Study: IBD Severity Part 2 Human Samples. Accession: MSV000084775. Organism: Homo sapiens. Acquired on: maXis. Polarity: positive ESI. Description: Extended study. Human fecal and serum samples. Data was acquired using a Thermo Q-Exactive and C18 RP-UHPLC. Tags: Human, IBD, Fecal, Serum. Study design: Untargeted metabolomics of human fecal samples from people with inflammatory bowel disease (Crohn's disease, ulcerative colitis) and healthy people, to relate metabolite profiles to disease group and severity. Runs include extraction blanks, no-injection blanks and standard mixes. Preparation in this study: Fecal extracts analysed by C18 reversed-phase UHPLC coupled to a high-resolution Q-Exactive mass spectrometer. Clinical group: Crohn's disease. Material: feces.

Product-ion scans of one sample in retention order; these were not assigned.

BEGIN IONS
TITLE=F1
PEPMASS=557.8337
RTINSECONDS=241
84.0467 26
89.0594 64
124.0769 49
133.0865 96
142.9397 32
144.0755 91
166.0879 86
167.0926 34
177.1100 100
180.1006 33
188.1022 66
210.1153 26
221.1400 60
228.1749 35
241.1962 26
303.1635 24
305.1559 33
351.1105 27
414.7115 26
416.2066 24
426.2381 31
432.1707 31
448.0623 34
454.1112 26
490.3152 27
498.1922 27
509.9928 30
512.1866 28
541.2761 31
549.8198 31
555.3000 34
555.3424 42
556.2692 37
END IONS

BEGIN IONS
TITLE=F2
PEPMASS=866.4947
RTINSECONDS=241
267.1205 3
303.1670 5
379.1616 4
440.1751 10
441.1675 5
442.1800 2
512.3629 2
534.1754 2
565.2565 6
575.3002 2
613.3459 3
642.3983 3
691.5826 2
761.2617 2
863.3904 3
866.4933 100
END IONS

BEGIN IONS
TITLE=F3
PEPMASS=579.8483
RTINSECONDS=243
89.0572 32
129.1004 12
133.0863 41
144.0757 100
166.0895 67
175.0975 16
177.1118 32
188.1044 47
210.1152 30
229.1154 13
229.1558 17
232.1291 29
303.1758 25
339.1648 14
358.1979 15
362.1785 13
381.9485 12
523.1803 12
533.2735 12
537.2977 11
540.2043 12
560.1622 13
576.8115 15
577.3364 23
577.6489 11
578.2595 15
578.3146 45
579.8422 36
END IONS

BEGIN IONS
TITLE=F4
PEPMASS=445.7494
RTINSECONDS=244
128.0687 3
398.3416 4
399.3431 3
428.3150 32
429.3186 9
430.3307 100
431.3336 22
445.7467 42
END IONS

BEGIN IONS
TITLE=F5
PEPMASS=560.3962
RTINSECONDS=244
86.0956 4
89.0597 4
120.0786 3
124.0802 5
130.0611 3
133.0864 3
159.0886 3
162.0739 3
180.1028 10
199.1817 3
203.1392 3
266.0948 3
295.1249 3
309.1757 5
324.1026 3
326.2206 3
344.1655 4
415.1630 3
424.1637 3
436.1971 6
455.2232 3
480.7285 3
541.2654 4
560.3954 100
END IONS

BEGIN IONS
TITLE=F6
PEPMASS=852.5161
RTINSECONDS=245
341.1449 1
416.9339 1
425.0798 1
471.0662 1
550.1685 1
645.5036 1
656.1271 1
667.3274 1
729.2181 1
777.2714 1
852.5103 100
END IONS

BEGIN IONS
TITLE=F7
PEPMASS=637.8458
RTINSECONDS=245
70.0634 4
132.0990 5
166.0827 4
185.1615 6
226.1162 11
229.1531 100
230.1550 12
303.1696 12
338.1401 5
340.1838 8
345.1431 15
346.1481 10
355.1625 20
356.1659 4
358.1995 6
446.2440 7
470.2250 9
471.1721 4
502.2301 8
503.2333 5
514.2274 6
515.2396 4
517.3075 6
545.3054 13
546.3124 6
564.3028 6
565.3118 5
583.3088 26
584.3087 5
600.3122 4
604.3374 13
604.8404 5
612.3145 6
620.2621 4
635.3400 4
636.3260 5
END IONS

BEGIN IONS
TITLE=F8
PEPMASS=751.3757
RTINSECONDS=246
129.0537 8
180.0995 6
215.1431 6
610.1842 5
622.0260 5
748.3206 5
751.3727 100
END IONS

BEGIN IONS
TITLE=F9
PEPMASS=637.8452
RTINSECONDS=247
86.0950 7
180.0966 10
213.1602 12
226.1204 8
229.1532 100
230.1192 6
256.0580 8
303.1664 10
340.1826 11
342.2204 6
345.1450 22
351.1891 6
355.1601 20
387.1339 12
418.1580 6
421.2325 6
450.1960 6
462.2325 6
470.2354 20
487.1346 6
502.2295 9
512.1971 6
513.2231 7
514.2213 12
516.2421 6
550.2941 6
575.2380 6
583.3024 13
584.3115 15
591.3200 12
593.3121 9
616.2338 6
634.2998 7
635.2778 66
635.3773 10
636.2894 23
END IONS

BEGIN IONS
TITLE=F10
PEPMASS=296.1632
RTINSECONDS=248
79.0520 3
81.0560 3
96.0796 10
97.0836 4
106.0636 5
108.0816 2
109.0508 2
110.0592 27
120.0812 3
124.0744 100
125.0824 42
126.0886 11
132.0788 4
136.0746 12
148.0757 3
162.0918 3
164.0695 21
165.0748 4
166.0748 2
180.1019 8
197.1075 2
211.1219 13
212.1279 4
224.1175 2
225.1373 10
239.1569 3
240.1550 2
265.1379 3
269.1241 2
270.1385 6
271.1423 11
279.1453 4
282.1342 7
283.1418 11
285.1585 36
286.1598 4
END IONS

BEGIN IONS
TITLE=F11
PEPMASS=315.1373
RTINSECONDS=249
93.0662 7
110.0577 23
123.0913 5
124.0744 84
125.0828 100
125.1313 5
126.0895 76
127.0957 5
158.9306 7
194.1250 5
246.0721 4
END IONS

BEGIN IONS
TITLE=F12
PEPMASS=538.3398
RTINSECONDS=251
84.0449 9
93.0684 8
102.0536 14
130.0491 39
147.1162 12
148.0605 95
159.1189 9
161.1311 8
169.1005 7
185.1337 9
189.1645 8
199.1491 10
199.1812 7
201.1616 8
209.1330 22
211.1478 11
213.1634 19
225.1621 9
227.1431 21
227.1783 13
229.1602 9
230.1034 18
241.1618 7
241.1977 9
255.1754 7
293.2265 7
295.2059 15
309.2580 11
319.2431 45
320.2479 15
337.2529 100
338.2580 35
355.2647 7
484.3063 89
485.3119 21
502.3162 11
END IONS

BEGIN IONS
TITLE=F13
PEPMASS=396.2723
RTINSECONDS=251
125.0789 10
148.0711 8
180.1011 6
182.1899 14
185.0626 5
208.0789 5
225.1047 7
272.1465 5
301.1672 8
306.9973 5
334.0991 5
396.2740 100
END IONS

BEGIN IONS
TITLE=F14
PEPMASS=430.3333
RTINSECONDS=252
100.0757 6
109.1023 1
110.0596 1
116.0673 2
120.0814 1
121.0631 2
122.0970 1
123.0436 1
128.0705 34
129.0719 1
133.1006 2
135.1149 1
140.1044 2
147.1139 1
149.0560 1
156.1002 2
158.1136 1
159.1150 1
161.1321 10
162.1343 2
163.1459 1
166.0835 1
171.1164 1
173.1327 2
193.1253 1
211.1490 1
255.2102 7
256.2110 2
273.2212 6
274.2257 3
299.1318 2
363.0969 1
399.1067 1
412.3254 2
428.2616 1
430.3315 100
END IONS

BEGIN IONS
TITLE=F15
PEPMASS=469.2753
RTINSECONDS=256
76.0779 4
89.0605 14
124.0796 6
133.0852 12
144.0786 5
146.0935 7
158.0982 4
166.0849 6
177.1104 4
180.0998 11
293.1766 5
299.1452 6
301.1475 4
345.1428 100
345.2966 6
346.1436 10
357.1643 4
378.1411 4
387.2169 5
394.2711 4
405.2162 5
408.1179 5
411.1973 4
413.3076 4
423.0741 4
429.2684 4
431.2728 8
433.3291 4
437.2403 5
438.7662 4
451.2473 6
466.2278 17
466.2895 15
466.5561 5
467.2391 16
467.2945 9
END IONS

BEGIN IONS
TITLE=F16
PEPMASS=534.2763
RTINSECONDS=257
147.0739 2
180.1030 3
233.0689 3
253.1568 2
294.1354 3
301.1583 2
335.2386 3
353.2424 3
371.2597 3
393.2059 9
411.2203 42
412.2167 4
429.2315 87
430.2354 25
431.2371 3
447.2410 100
448.2450 19
449.2484 5
463.2391 2
465.2520 72
466.2541 26
467.2563 4
481.2463 6
483.2615 67
484.2654 17
485.2550 5
492.1455 2
493.2487 9
494.2574 4
501.2749 3
511.2580 23
512.2567 4
END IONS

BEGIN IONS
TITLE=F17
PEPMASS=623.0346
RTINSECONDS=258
289.9417 6
331.9537 6
351.9595 4
353.9557 4
373.1755 11
393.9732 10
413.9781 9
415.9708 9
455.9879 11
457.9822 5
464.2184 9
465.2237 9
475.9920 11
477.9889 34
478.9847 3
540.0057 78
541.0137 8
558.0157 23
589.3058 3
623.0327 100
END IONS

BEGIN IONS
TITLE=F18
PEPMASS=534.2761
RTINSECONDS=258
84.0784 5
109.1041 5
130.0489 5
142.9390 8
147.0742 6
147.1111 5
180.1007 7
207.0577 4
249.1603 4
295.2033 4
337.2537 4
356.1594 5
393.2063 18
394.2273 4
411.2192 47
412.2185 20
429.2314 85
430.2352 23
447.2406 100
448.2432 41
465.2505 85
466.2528 10
467.2629 4
481.2436 6
483.2598 64
483.3496 5
484.2688 9
485.2569 5
493.2459 11
501.2852 4
511.2563 26
512.2649 7
513.2672 5
518.2745 9
531.2875 5
532.3083 4
END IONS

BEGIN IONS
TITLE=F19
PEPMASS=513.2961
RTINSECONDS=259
89.0581 67
102.0679 30
124.0798 24
133.0858 100
144.0752 49
166.0888 49
177.1128 42
178.1130 16
180.1036 14
188.0782 11
221.1888 10
257.1307 10
335.1596 11
388.1689 11
411.2000 13
413.1877 10
418.2444 11
443.2244 10
463.1892 14
465.2506 13
467.2348 15
469.3064 12
475.2679 12
476.4731 15
479.2371 17
483.2614 15
494.3006 12
495.3032 15
511.2449 13
511.2852 25
511.3606 15
511.6125 15
END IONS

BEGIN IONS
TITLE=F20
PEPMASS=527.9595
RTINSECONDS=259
73.0639 4
86.0942 3
89.0578 7
125.0775 3
133.0835 8
144.0786 6
166.0902 14
167.0914 3
177.1109 5
188.1027 3
195.1250 4
210.1156 6
223.1361 4
254.1409 5
303.1690 4
326.1171 3
329.1422 4
329.1719 3
349.1974 3
411.2004 4
419.2188 3
433.1955 4
459.2865 3
464.1759 3
483.2619 3
513.2825 3
525.2601 4
525.2897 4
525.9513 17
526.2847 20
527.9540 100
END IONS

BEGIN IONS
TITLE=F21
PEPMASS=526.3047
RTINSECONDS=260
80.0532 30
86.0938 20
89.0602 92
90.0640 20
127.1178 20
133.0859 86
140.0666 33
144.0755 100
165.0857 28
166.0894 76
177.1116 94
188.1054 50
206.7727 33
210.1147 30
221.1308 45
254.1359 36
289.1832 19
329.1512 30
331.1597 20
336.1674 19
346.1777 20
403.1353 26
405.1903 17
447.2492 18
479.2276 36
488.3849 17
523.2881 30
523.3300 22
524.3665 25
END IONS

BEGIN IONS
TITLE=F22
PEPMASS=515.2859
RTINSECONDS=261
74.0607 5
84.0799 5
89.0578 9
91.0530 5
93.0703 6
131.0854 7
133.1014 6
140.0687 6
144.0764 7
145.0979 5
177.1088 5
180.1012 6
204.0670 6
243.1183 5
255.1167 5
258.1899 5
285.1315 5
288.1448 6
301.1555 15
328.1349 5
353.1767 5
371.1580 5
396.3376 5
401.1765 9
425.2335 5
429.1665 7
431.1844 6
455.2627 5
456.2671 6
497.2722 5
513.2590 11
513.3016 6
513.3596 5
515.2816 100
END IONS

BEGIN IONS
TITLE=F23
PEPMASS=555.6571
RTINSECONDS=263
89.0583 60
124.0802 26
133.0850 100
144.0759 81
146.0926 31
166.0902 90
177.1119 42
188.1006 36
210.1161 28
227.1049 58
239.1442 20
253.0810 17
254.1399 34
263.1403 20
265.1652 36
298.0818 19
303.1741 19
331.1679 26
393.2084 17
395.2258 30
455.3166 35
479.2405 17
513.2825 17
552.3209 57
553.2517 25
553.3113 26
END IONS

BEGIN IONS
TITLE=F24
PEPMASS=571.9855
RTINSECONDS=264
89.0577 4
124.0778 5
133.0844 14
142.9382 4
144.0755 18
146.0912 6
166.0874 20
177.1111 9
188.1055 4
190.0862 3
210.1150 11
211.1397 3
223.1262 4
254.1409 8
295.2335 4
301.1512 5
371.1613 4
379.7954 3
434.1782 4
455.4738 4
473.1642 3
477.3070 3
481.2449 4
502.0809 3
508.1043 3
517.3226 4
537.3205 3
569.6210 4
569.9781 33
570.3110 21
571.9832 100
END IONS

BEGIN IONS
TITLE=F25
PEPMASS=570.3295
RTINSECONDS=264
87.0452 23
89.0586 44
124.0777 14
131.0671 12
133.0847 100
144.0771 75
146.0908 17
166.0889 78
168.1111 21
177.1122 86
178.1116 18
188.1035 46
210.1176 13
221.1370 31
222.1304 12
232.1272 19
239.1390 12
254.1390 15
265.1555 12
301.1573 13
381.1563 13
411.2114 14
429.2151 12
437.2339 19
449.2128 13
463.2519 13
481.2590 13
526.1895 12
531.1729 20
535.2781 12
549.1791 12
552.3057 19
562.1660 13
567.3144 14
568.3283 12
568.3877 12
END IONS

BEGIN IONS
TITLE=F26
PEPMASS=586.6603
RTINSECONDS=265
89.0601 17
131.0699 7
133.0845 50
144.0760 17
155.0981 7
166.0888 24
177.1107 27
188.1023 31
199.1488 6
205.0803 5
206.7789 5
210.1183 6
221.1373 17
232.1313 9
243.1234 6
303.1533 6
343.1660 7
353.2507 6
355.2635 6
427.2464 6
471.3534 12
472.3518 6
483.2546 6
489.3757 32
490.3797 7
526.1907 6
555.3129 6
561.1716 8
584.2909 6
584.6527 10
584.9816 18
586.6579 100
END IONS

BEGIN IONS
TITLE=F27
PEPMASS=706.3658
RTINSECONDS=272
253.1582 5
277.2118 9
325.1384 8
343.1608 8
398.1788 7
456.2697 6
458.2046 100
459.2036 35
460.2106 10
464.1231 6
467.2341 5
495.5948 5
571.1502 5
582.2682 13
583.2784 5
590.2950 5
591.3096 16
627.2377 5
643.2603 5
644.0070 6
704.4012 5
END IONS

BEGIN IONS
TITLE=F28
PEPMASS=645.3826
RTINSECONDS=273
89.0567 100
124.0789 34
133.0862 46
166.0855 63
177.1079 93
188.0980 47
207.1276 30
221.1350 37
223.1403 46
301.1484 36
426.2477 25
433.1407 27
544.2382 30
552.2596 25
585.1460 32
587.6986 27
615.1716 29
642.4553 42
643.2509 30
643.3792 32
END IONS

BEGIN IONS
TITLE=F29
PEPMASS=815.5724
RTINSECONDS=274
337.2485 6
353.2435 2
355.2596 100
356.2631 25
357.2657 3
371.2540 2
373.2701 60
374.2736 12
391.2811 7
END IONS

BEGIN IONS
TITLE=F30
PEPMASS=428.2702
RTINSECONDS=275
105.0688 2
121.1018 3
131.0832 3
161.1267 3
167.1031 3
175.1445 2
199.1419 2
207.1345 4
213.1617 5
227.1393 2
235.1631 2
241.1927 2
245.1535 3
261.1805 3
301.2139 3
319.2415 5
337.2495 9
338.2509 3
355.2603 100
356.2619 28
357.2712 2
373.2703 8
374.2751 2
375.2746 3
411.2172 4
412.2265 3
428.2676 6
END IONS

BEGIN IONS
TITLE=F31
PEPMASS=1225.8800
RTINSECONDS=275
355.2597 37
356.2639 10
373.2715 100
374.2734 28
375.2767 6
391.2796 48
392.2805 12
393.2773 2
431.2743 4
781.5516 9
799.5641 19
800.5729 11
801.5686 7
816.5623 3
817.5760 73
818.5843 52
819.5804 18
820.5741 2
END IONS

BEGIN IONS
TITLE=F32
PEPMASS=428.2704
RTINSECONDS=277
101.0575 4
119.0799 3
137.0929 5
146.0294 4
147.1164 4
153.0912 4
156.0769 3
159.1132 7
161.1269 3
173.1323 4
175.1457 7
201.1310 4
207.1359 5
213.1637 3
229.1595 3
241.1952 4
243.1375 4
245.1588 5
247.1791 5
251.1768 3
259.1669 5
318.0145 3
319.2426 5
320.2478 5
330.1746 4
337.2517 16
338.2550 5
353.2536 5
355.2609 100
356.2637 24
357.2727 6
368.2258 3
373.2723 20
374.2726 4
411.2191 6
428.2661 34
END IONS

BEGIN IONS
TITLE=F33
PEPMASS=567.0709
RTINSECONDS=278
73.0268 7
87.0409 7
89.0574 36
99.9864 7
102.0659 16
124.0802 18
133.0845 100
134.0864 11
137.0690 8
144.0769 22
155.0973 14
166.0894 59
177.1100 69
188.1026 64
192.1014 8
210.1130 46
221.1360 26
232.1244 8
265.1393 8
276.1535 9
355.2653 17
393.2023 8
402.2037 7
439.2287 7
463.2477 8
511.2045 10
547.3584 9
564.3165 7
564.3557 9
565.2134 7
565.2683 12
565.3049 18
565.3628 13
565.5532 9
567.0642 46
END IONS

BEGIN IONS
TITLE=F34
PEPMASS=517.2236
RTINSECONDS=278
84.0803 5
110.0703 6
123.0788 5
124.0743 9
142.9369 100
144.9308 8
189.0606 4
195.1370 7
205.0826 5
277.2211 4
301.1505 5
311.1867 6
315.8694 5
323.1380 10
344.8710 4
355.2631 5
422.2782 5
462.1816 4
463.2347 7
469.2441 4
515.2041 13
515.2752 6
515.3762 4
END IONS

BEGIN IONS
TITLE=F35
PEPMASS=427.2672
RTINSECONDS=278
95.0517 18
166.0867 15
180.1016 20
211.1462 22
215.1741 18
220.9309 15
237.1066 15
237.1609 16
277.2045 17
293.1963 17
325.2503 32
335.2337 29
336.2460 17
339.2329 16
353.2478 82
354.2496 39
355.2653 59
356.2657 15
371.2160 19
371.2566 100
372.2529 62
389.2687 57
400.7431 15
407.2813 21
417.7436 16
425.1874 20
425.2529 29
425.2789 30
END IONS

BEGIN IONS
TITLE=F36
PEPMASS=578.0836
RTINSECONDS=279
80.0533 14
87.0420 10
89.0589 51
102.0666 31
117.0932 6
124.0787 27
125.0822 6
131.0676 9
133.0845 100
134.0876 6
142.0885 5
144.0759 31
146.0919 26
155.0981 14
164.1013 8
164.9205 9
166.0872 27
177.1101 58
188.1036 20
199.1244 14
210.1142 22
221.1404 12
232.1284 9
235.7927 5
254.1416 7
265.1639 6
309.1804 5
376.1679 5
437.0672 5
495.2285 5
575.2108 6
575.2596 7
575.3226 9
575.8025 6
576.0523 5
576.3169 10
END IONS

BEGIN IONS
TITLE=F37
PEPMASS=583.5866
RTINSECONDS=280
80.0529 11
89.0580 74
90.0609 8
102.0664 37
124.0792 34
131.0689 12
133.0841 100
134.0875 13
137.0598 10
144.0757 55
146.0909 25
164.0997 9
164.9204 35
166.0872 50
175.0940 13
177.1108 71
188.1008 39
199.1222 13
210.1134 19
221.1396 23
232.1252 14
254.1402 23
265.1608 7
419.2234 7
464.2060 10
465.2373 7
481.2615 8
539.2794 9
560.3062 10
570.3162 8
580.3682 10
581.1932 7
581.2714 11
581.3161 12
581.3572 10
581.3973 8
END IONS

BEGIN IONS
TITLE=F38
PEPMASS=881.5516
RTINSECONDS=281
140.1041 3
177.0499 5
265.1526 7
291.1319 5
306.1536 3
319.2439 3
337.2449 6
355.2585 36
356.2674 8
357.2721 7
372.2547 4
373.2726 100
374.2753 17
375.2939 3
389.2742 3
391.2802 12
392.2903 9
407.2638 4
408.2339 3
431.2739 5
453.2321 22
469.2200 4
471.2366 10
472.2193 3
475.2189 4
477.2353 3
522.2178 3
591.3170 5
633.3167 3
699.3754 3
877.4235 5
879.4444 3
END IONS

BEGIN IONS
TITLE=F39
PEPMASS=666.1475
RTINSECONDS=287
87.0452 8
89.0596 29
102.0674 17
124.0786 9
133.0848 100
144.0776 9
146.0937 16
149.0857 7
155.0973 28
166.0887 17
167.0943 7
168.1038 12
175.0940 13
177.1113 45
188.1018 18
190.1213 12
199.1205 6
210.1122 10
212.1339 5
221.1358 10
223.1261 6
226.9505 5
232.1285 10
235.7918 5
237.1607 6
243.1523 6
265.1624 11
293.2184 6
301.1498 6
303.1718 7
317.1530 6
331.1710 6
353.2155 5
398.8725 5
543.2477 6
622.0258 10
END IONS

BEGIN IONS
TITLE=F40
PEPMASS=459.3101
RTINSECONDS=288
105.0690 6
109.0978 5
124.0793 6
133.0996 7
147.1174 6
157.0967 6
159.1203 11
178.8898 5
213.1604 7
223.1786 6
292.2059 7
304.1659 6
365.2848 9
382.2004 6
403.2755 6
411.1508 7
459.3068 100
END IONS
